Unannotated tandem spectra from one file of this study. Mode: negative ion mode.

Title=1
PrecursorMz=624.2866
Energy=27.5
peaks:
(61.9883,100.0)
END

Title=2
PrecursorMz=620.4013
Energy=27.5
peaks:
(61.9883,100.0)
END

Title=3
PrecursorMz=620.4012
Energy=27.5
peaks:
(61.9883,100.0)
END

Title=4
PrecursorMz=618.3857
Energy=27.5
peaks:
(61.9883,100.0)
END

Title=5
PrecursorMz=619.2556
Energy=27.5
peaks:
(61.9883,4.2) (401.1404,2.4) (415.1566,3.6) (416.1642,11.9) (430.1800,2.4)
(444.1583,2.1) (459.1825,100.0) (460.1869,8.1) (473.1974,14.6) (474.2059,6.5)
(501.1920,2.0) (503.1725,2.0) (518.1957,47.2) (519.1971,5.0) (532.2117,9.5)
(533.2190,87.6) (534.2222,10.9) (587.2300,7.1) (619.2558,87.8)
END

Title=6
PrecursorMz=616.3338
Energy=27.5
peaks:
(61.9883,100.0)
END

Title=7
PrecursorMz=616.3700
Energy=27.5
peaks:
(61.9883,100.0) (255.2323,2.0) (553.3743,6.1)
END

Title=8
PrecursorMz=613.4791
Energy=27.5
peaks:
(61.9883,100.0)
END

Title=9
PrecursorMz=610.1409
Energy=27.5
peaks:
(61.9883,100.0)
END

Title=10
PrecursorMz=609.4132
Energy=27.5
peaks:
(59.0138,2.2) (95.0502,32.1) (195.1389,8.9) (211.1337,2.3) (223.1334,10.4)
(246.1232,9.8) (275.2010,4.7) (278.1132,65.1) (279.1163,2.6) (293.2120,100.0)
(294.2150,3.8) (301.0352,2.5) (315.1941,27.5) (572.3164,2.6) (609.4171,18.0)
END

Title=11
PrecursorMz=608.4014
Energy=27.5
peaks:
(61.9883,100.0)
END

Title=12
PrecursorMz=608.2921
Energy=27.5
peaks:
(61.9883,100.0)
END

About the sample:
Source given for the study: Robinia pseudoacacia
Acquired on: Q Exactive
Title: Reference metabolome of Robinia pseudoacacia, several tissues, redundant spectra removed
